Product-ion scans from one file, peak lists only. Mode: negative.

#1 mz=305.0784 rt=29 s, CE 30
55.9967:7 70.0225:7 79.9561:16 99.1200:7 110.0793:6 111.0539:7 121.0719:7 121.9118:8 209.2281:12 218.0934:7 233.2944:7 237.0907:100

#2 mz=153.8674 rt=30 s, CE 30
71.0887:1 118.8985:1 153.8675:100

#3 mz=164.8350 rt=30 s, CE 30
55.0658:2 61.0842:2 63.9865:1 68.0338:2 69.0531:2 71.9066:2 71.9135:2 110.0399:2 153.0760:2 164.8352:100

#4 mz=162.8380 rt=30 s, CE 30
71.8847:1 75.0522:1 120.9156:1 131.1385:1 162.8381:100

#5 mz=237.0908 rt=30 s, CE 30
66.0164:1 66.0451:1 66.0552:1 68.0396:1 79.9561:27 87.1138:1 106.9795:3 235.0759:1 237.0910:100

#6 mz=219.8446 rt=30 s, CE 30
53.0671:5 66.0410:6 66.0975:5 129.8658:11 161.8559:17 219.8448:100

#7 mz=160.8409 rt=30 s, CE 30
53.0670:1 142.9090:1 160.8410:100

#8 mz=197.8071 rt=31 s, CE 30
160.8410:37 162.8381:100 197.8072:59

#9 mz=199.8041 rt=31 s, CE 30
65.9796:2 162.8381:100 164.8351:95 199.8043:82

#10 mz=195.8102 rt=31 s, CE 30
158.8457:2 160.8410:100 195.8103:40

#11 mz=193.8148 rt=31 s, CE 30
60.9255:2 61.9871:6 70.9443:2 71.9617:2 73.9459:2 75.9034:2 129.9081:2 132.9408:3 147.8602:3 158.8457:100 158.8848:3 173.8730:2 177.8590:5 193.8148:38

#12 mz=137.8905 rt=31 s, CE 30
99.9244:1 100.9247:4 134.8934:5 137.8907:100

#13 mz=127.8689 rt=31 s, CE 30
56.3224:11 56.9038:11 57.4169:16 60.8109:12 61.7482:12 64.3886:13 69.4608:14 72.4615:12 95.4685:13 108.7214:13 122.6228:14 122.8926:12 127.8692:100

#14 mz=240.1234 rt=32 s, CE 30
50.9532:10 58.0286:11 65.8977:8 65.9727:9 66.0504:7 69.0334:15 71.0490:100 80.0284:8 93.9830:8 151.1519:9 160.8414:13 163.9553:9 172.0971:9 178.1230:11 179.1070:12 196.1337:59 240.1237:32

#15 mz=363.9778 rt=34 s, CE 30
55.0150:51 69.0179:62 77.0724:57 80.0445:51 91.8738:52 108.0369:53 118.1364:52 143.1664:51 172.8363:56 191.8571:59 222.8501:100 317.9720:60

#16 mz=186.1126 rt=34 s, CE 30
97.0645:7 123.0805:3 125.0959:100 142.1224:6 168.1018:4 186.1127:53

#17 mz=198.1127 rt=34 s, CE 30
54.9014:15 58.0286:91 61.9872:34 73.8989:19 137.0966:25 154.1227:64 160.8412:35 162.8380:100 198.1131:36

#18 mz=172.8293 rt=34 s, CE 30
54.9011:5 57.0333:5 83.0489:14 87.0363:4 111.0802:100 112.0835:35 119.9963:4 128.8764:6 129.0910:10 163.9656:4 172.8297:82

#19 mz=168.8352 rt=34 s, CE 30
56.0709:2 73.9842:3 74.0393:3 118.9951:3 124.8846:6 168.8353:100

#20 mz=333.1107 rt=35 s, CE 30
70.9790:70 73.9614:61 155.1926:53 209.2302:100 244.8855:68 246.2808:54

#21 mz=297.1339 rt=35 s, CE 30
54.0767:4 55.0178:6 57.0334:8 59.0126:35 69.0334:6 71.0126:61 72.9917:5 73.0283:40 79.0973:4 85.0283:30 89.0231:4 97.0282:21 99.0075:5 101.0231:85 102.0944:4 113.0233:12 115.0386:9 131.0338:6 149.0597:6 163.0602:100 211.9849:4 233.0016:4 237.1343:4 237.8051:4 267.8160:4 297.1340:24

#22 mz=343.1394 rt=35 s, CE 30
50.9413:20 54.9036:20 59.0127:28 62.9996:21 71.0125:34 71.0679:23 73.0282:21 73.9629:22 73.9941:23 90.0084:26 96.0185:21 101.0230:58 163.0598:99 175.2062:19 205.8652:20 209.2326:27 217.2446:20 253.1886:25 258.1755:23 297.1321:100

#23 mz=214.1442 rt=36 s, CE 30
73.8741:3 125.0960:17 151.1116:3 153.1274:66 177.9020:5 186.1124:6 196.1337:3 197.1177:38 214.1442:100

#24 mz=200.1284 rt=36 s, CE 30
53.9062:3 139.1116:39 162.8381:97 164.8351:100 165.0471:3 178.8479:3 183.1016:8 200.1285:32

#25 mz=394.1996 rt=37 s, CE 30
51.9144:70 56.9732:100 58.0572:82 71.9809:79 98.0882:72 110.9834:75 115.9404:72 127.0869:79 149.0008:97 157.8078:85 303.2498:79 379.1593:78

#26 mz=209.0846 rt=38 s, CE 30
70.9656:8 73.9763:9 74.1014:7 83.1111:7 96.9588:90 103.9929:9 162.8067:8 163.9850:7 181.8400:8 198.9862:8 209.0847:100

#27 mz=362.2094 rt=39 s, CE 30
56.9514:64 61.0773:78 65.9146:75 96.0353:69 189.1765:60 204.9883:60 209.2318:71 256.9806:78 271.9142:88 275.8788:74 315.9763:100 340.1557:68

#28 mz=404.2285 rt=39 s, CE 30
50.9938:16 52.0639:18 61.9871:100 65.9162:19 65.9258:17 178.9700:20 234.8588:17 247.1088:17

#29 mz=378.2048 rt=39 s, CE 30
60.9409:82 61.0101:82 61.0523:79 65.9008:78 65.9080:77 65.9594:90 90.0806:80 93.0533:76 209.2260:100 250.0811:83 306.2855:86 349.8732:91

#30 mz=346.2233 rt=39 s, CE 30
70.9965:100 73.9844:87 149.8661:87 194.0608:83 203.9165:81 204.1713:91 284.2851:91

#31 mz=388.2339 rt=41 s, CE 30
61.9871:100 65.9449:47 73.9471:44 100.9453:43 118.9292:40 153.1858:40 170.1174:48 185.9721:45 200.9148:40 209.2327:57 216.9206:56

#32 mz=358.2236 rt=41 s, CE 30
63.0762:60 74.1041:64 119.1096:68 129.0908:85 143.1064:100 170.9123:69 184.2303:77 209.2322:95 212.0564:62 276.7898:67

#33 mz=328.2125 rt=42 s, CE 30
54.9154:81 69.0050:74 76.9345:77 104.0661:77 113.0267:77 125.0958:76 126.8479:77 143.1358:81 178.8850:81 184.9069:80 209.2334:98 237.7318:78 328.2160:100

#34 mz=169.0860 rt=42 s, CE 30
65.9972:6 71.0490:31 123.0799:6 125.0959:100 128.8703:8 137.9524:6 165.0106:6 169.0859:13

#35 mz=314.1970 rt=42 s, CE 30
63.0703:47 74.0056:45 125.0961:63 129.0905:59 186.1129:100 230.0877:39 231.8910:40 236.9298:40 292.0070:44 309.3576:41

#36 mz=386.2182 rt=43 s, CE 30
70.9878:100 79.8754:74 103.0362:70 138.8190:79 159.8697:87 166.7944:71 209.2347:97

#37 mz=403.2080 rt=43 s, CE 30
51.9476:5 61.9871:100 62.8885:7 134.9631:6 169.1950:6 174.9437:6 209.2266:9 392.7014:7

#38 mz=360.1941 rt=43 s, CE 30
52.9935:84 108.1436:92 116.9533:96 165.0474:82 178.0626:100 194.8930:99

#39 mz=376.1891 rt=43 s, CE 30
71.0638:40 151.8552:33 164.0198:36 209.2329:44 220.2119:32 266.9160:36 330.2638:100 352.2393:37

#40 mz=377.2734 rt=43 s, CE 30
98.8512:100 105.0428:77 146.0331:87 216.9952:78 272.0644:84

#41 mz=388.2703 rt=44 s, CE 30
58.9213:93 64.9422:82 70.0993:91 72.9126:100 79.9326:93 104.9763:97 106.9692:98 313.9944:100

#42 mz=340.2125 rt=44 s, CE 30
85.0277:46 99.0440:84 143.0704:39 170.1174:43 203.0018:38 209.2291:47 269.8702:39 340.2122:100

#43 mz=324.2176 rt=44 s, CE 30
67.0988:28 155.1066:35 198.0276:32 209.2304:72 214.1400:29 220.8445:32 268.2288:41 298.7646:28 306.2094:33 324.2174:100

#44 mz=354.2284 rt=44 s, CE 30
89.0191:82 121.9975:97 128.8746:74 156.8911:82 165.1693:75 178.9542:74 228.0771:100

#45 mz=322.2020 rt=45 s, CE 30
57.9307:47 58.0286:50 71.0858:51 77.0287:50 95.0095:54 142.9181:49 170.1175:53 211.1508:45 229.9291:52 303.3658:48 304.1915:86 322.2014:100

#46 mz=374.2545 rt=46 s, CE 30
65.9263:75 65.9634:61 138.9580:77 163.8385:62 179.9400:74 187.9716:67 275.3228:69 275.3423:100 328.2484:90

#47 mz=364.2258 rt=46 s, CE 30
65.9424:88 68.8913:65 87.9734:57 122.9445:69 209.2300:100 250.0763:74 292.2290:87 344.8838:65

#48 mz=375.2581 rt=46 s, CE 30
61.9871:99 70.9265:88 80.0904:83 102.9933:87 106.0687:88 118.8617:78 166.8972:81 182.1498:76 212.2500:76 252.0679:100 311.8142:77 324.2875:83 327.9417:92 343.8865:86

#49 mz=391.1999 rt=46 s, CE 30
53.0138:4 61.9871:100 68.9694:4 111.1403:4 195.7730:4 206.8968:4 206.9575:4 275.8684:4 293.8404:4

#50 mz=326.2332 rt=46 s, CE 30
170.1174:93 201.7911:99 244.9296:89 275.9022:100 294.8885:94 322.9866:97

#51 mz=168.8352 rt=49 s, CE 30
65.9972:6 124.8843:5 125.0956:6 139.1493:5 168.8353:100
